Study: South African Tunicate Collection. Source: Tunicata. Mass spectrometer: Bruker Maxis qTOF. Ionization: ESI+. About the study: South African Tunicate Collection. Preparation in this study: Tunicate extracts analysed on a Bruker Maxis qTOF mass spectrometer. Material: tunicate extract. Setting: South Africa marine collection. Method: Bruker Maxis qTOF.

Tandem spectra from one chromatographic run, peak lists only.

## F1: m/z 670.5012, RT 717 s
[316.1171, 2],[334.1263, 4],[428.2414, 3],[446.2526, 15],[447.2550, 3],[558.3787, 31],[559.3821, 12],[560.3859, 2],[670.5035, 100].

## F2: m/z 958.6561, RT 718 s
[303.1232, 15],[309.1276, 5],[322.1449, 6],[349.1275, 33],[367.1398, 8],[378.1997, 6],[406.1888, 20],[670.5043, 6],[789.4673, 7],[846.5239, 6],[896.6158, 8],[897.6270, 6],[898.6381, 11],[899.6394, 11],[901.6046, 10],[902.6132, 7],[956.6470, 63],[958.6574, 100].

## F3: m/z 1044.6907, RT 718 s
[357.1356, 5],[375.1506, 9],[376.9935, 6],[377.1308, 5],[393.1583, 10],[414.1862, 8],[430.1894, 6],[431.2038, 6],[432.2054, 10],[436.1805, 9],[449.2175, 5],[543.9708, 7],[983.6804, 5],[984.6713, 12],[1041.3369, 6],[1041.7274, 11],[1042.6902, 15],[1044.6934, 100].

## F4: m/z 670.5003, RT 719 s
[316.1178, 1],[334.1292, 3],[428.2423, 2],[446.2540, 14],[447.2555, 3],[558.3789, 25],[559.3817, 9],[560.3854, 2],[670.5054, 100].

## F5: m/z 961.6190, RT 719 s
[303.1247, 10],[321.1350, 6],[349.1310, 31],[350.1335, 7],[360.1835, 7],[367.1376, 9],[388.1768, 6],[406.1868, 11],[789.4752, 6],[841.5958, 8],[898.6422, 13],[899.6457, 6],[901.6028, 10],[902.6225, 7],[957.6572, 9],[958.6625, 76],[959.6628, 53],[961.6243, 100].

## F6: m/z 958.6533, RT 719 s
[285.1127, 8],[303.1246, 8],[321.1368, 8],[331.1199, 5],[349.1294, 26],[350.1375, 5],[367.1376, 9],[368.1480, 5],[388.1801, 6],[406.1864, 7],[423.2055, 5],[896.6188, 7],[898.6406, 10],[899.6462, 7],[901.6042, 12],[902.6041, 7],[956.6478, 30],[958.6623, 100].

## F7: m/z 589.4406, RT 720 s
[140.1446, 8],[151.1440, 11],[191.1804, 14],[219.1747, 9],[265.1822, 8],[266.1848, 12],[303.2836, 9],[343.3112, 9],[351.2732, 9],[417.3072, 8],[427.3674, 8],[489.4292, 12],[529.4392, 11],[572.4554, 8],[575.4934, 11],[587.4329, 34],[587.5873, 10],[589.4477, 100].

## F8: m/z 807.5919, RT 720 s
[184.0728, 5],[199.0648, 4],[462.2929, 6],[527.3536, 4],[528.3593, 5],[538.3548, 4],[575.4326, 14],[656.3292, 4],[723.5961, 4],[769.4438, 4],[803.5526, 6],[803.6372, 5],[805.5344, 4],[805.5739, 9],[807.5993, 100].

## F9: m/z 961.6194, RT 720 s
[303.1213, 13],[321.1355, 5],[331.1190, 9],[332.1223, 5],[349.1299, 36],[350.1337, 10],[367.1390, 8],[388.1729, 7],[406.1866, 10],[898.6363, 7],[899.6416, 9],[901.5972, 10],[902.6137, 7],[903.6182, 6],[957.6527, 9],[958.6591, 80],[959.6636, 54],[961.6252, 100].

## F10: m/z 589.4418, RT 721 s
[135.1167, 8],[139.0729, 13],[140.0762, 7],[189.1690, 7],[191.1835, 8],[201.1577, 7],[235.1649, 7],[397.3534, 7],[418.3115, 7],[420.2676, 8],[474.3168, 7],[477.3091, 9],[569.4791, 7],[569.5269, 9],[586.4406, 13],[587.4347, 35],[587.5146, 9],[589.4454, 100].

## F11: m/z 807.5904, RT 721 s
[184.0732, 12],[224.1491, 9],[226.1544, 7],[230.1075, 7],[304.1567, 8],[350.1637, 6],[528.3672, 5],[538.3344, 5],[575.4354, 10],[586.4421, 6],[803.5649, 7],[804.5126, 5],[804.6011, 9],[804.6573, 6],[805.5787, 7],[807.5961, 100].

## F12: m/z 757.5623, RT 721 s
[172.1156, 6],[256.1383, 6],[274.1495, 4],[320.1516, 10],[321.1526, 5],[388.2397, 4],[403.2587, 7],[432.2390, 6],[433.2431, 5],[515.3812, 14],[516.3831, 8],[544.3521, 4],[581.3723, 4],[645.4502, 16],[646.4409, 7],[754.5378, 5],[755.5596, 5],[757.5702, 100].
